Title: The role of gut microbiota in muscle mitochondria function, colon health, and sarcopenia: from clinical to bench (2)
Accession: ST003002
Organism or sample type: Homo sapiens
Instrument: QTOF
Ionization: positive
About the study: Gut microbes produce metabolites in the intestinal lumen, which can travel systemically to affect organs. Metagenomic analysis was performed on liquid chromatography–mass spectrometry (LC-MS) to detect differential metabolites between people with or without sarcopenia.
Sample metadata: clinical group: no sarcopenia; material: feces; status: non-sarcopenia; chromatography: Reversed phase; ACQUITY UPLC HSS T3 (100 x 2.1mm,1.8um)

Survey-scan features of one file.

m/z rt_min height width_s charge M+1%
239.126 4.55 3.7e2 6 - -
197.117 4.55 3.6e2 4 - -
365.193 4.55 2.8e2 2 - -
418.212 4.56 7.6e2 2 - -
338.967 4.56 4.1e2 8 - -
199.133 4.56 3.6e2 3 - -
351.191 4.57 1.2e3 3 - -
607.310 4.59 3.7e2 4 - -
257.009 4.60 8.2e2 4 - -
175.006 4.60 7.5e2 3 - -
235.028 4.60 7.1e2 3 - -
224.185 4.60 5.2e2 5 - -
216.033 4.61 1.2e3 3 - -
766.497 4.61 8.7e2 4 1 54
224.092 4.61 5.8e2 2 - -
245.114 4.61 5.5e2 4 - -
133.086 4.61 4.7e2 3 - -
151.096 4.62 1.1e3 4 - -
319.164 4.64 5.8e2 5 - -
622.329 4.64 3.5e2 3 - -
341.148 4.64 3.3e2 3 - -
629.265 4.64 3.3e2 2 - -
300.217 4.65 1.0e3 4 - -
301.155 4.65 3.0e2 3 - -
623.341 4.66 9.2e2 6 1 41
782.493 4.67 4.9e2 2 - -
619.311 4.67 3.9e2 4 - -
612.284 4.67 2.9e2 2 - -
838.470 4.68 6.4e2 2 - -
335.159 4.68 5.6e2 3 - -
605.295 4.68 5.0e2 12 - -
251.125 4.68 3.2e2 4 - -
95.086 4.68 2.8e2 3 - -
408.164 4.69 9.2e2 3 - -
303.134 4.69 6.3e2 3 - -
127.015 4.69 5.5e2 3 - -
444.298 4.69 4.0e2 2 - -
413.119 4.69 3.5e2 2 - -
255.159 4.69 3.2e2 6 - -
281.174 4.69 2.7e2 4 - -
205.060 4.69 1.4e3 3 - -
339.131 4.69 1.3e3 3 - -
194.081 4.69 7.0e2 5 - -
155.047 4.69 7.0e2 3 - -
303.170 4.69 5.6e2 3 - -
367.209 4.69 3.4e2 3 - -
295.152 4.69 3.2e2 8 - -
337.160 4.69 2.7e2 3 - -
197.118 4.70 3.4e2 6 - -
593.384 4.71 8.4e2 7 - -
349.198 4.71 4.3e2 11 - -
472.342 4.71 4.2e2 2 - -
221.116 4.71 3.4e2 10 - -
267.120 4.73 7.9e2 3 - -
209.117 4.73 4.3e2 2 - -
615.312 4.74 1.0e3 4 - -
239.059 4.74 4.4e2 2 - -
114.948 4.74 3.5e2 21 - -
357.117 4.74 5.6e2 2 - -
659.301 4.74 5.0e2 2 - -
166.087 4.74 3.8e2 4 - -
629.266 4.75 6.7e2 5 - -
315.136 4.75 3.2e2 3 - -
627.250 4.77 8.2e2 5 - -
444.296 4.78 5.9e2 6 - -
333.180 4.78 2.9e2 2 - -
628.252 4.79 2.8e2 2 - -
321.180 4.80 5.3e2 2 - -
343.165 4.81 5.6e2 6 - -
301.118 4.82 5.3e2 2 - -
223.087 4.82 4.9e2 2 - -
609.266 4.82 3.6e2 2 - -
227.126 4.82 2.6e2 2 - -
107.967 4.82 2.6e2 3 - -
623.338 4.84 5.0e2 7 - -
416.352 4.84 4.3e2 2 - -
472.341 4.86 9.5e2 5 1 35
102.969 4.88 3.0e2 8 - -
319.129 4.88 4.2e2 2 - -
94.041 4.89 3.1e2 4 - -
335.196 4.90 5.7e2 2 - -
175.028 4.91 3.4e2 5 - -
221.116 4.92 3.1e2 7 - -
239.125 4.92 2.9e2 3 - -
812.540 4.93 1.3e3 2 1 50
340.295 4.93 5.3e2 2 - -
232.095 4.93 4.6e2 2 - -
355.163 4.93 1.2e3 3 - -
209.105 4.93 1.1e3 3 - -
301.154 4.93 7.2e2 3 - -
240.123 4.93 5.8e2 2 - -
403.163 4.93 4.3e2 2 - -
323.183 4.93 3.2e2 5 - -
95.085 4.93 3.2e2 3 - -
279.157 4.93 3.2e2 5 - -
277.140 4.93 3.0e2 12 - -
239.163 4.93 2.8e2 4 - -
249.148 4.93 2.7e2 5 - -
321.168 4.94 2.7e2 4 - -
255.065 4.95 1.3e3 3 - -
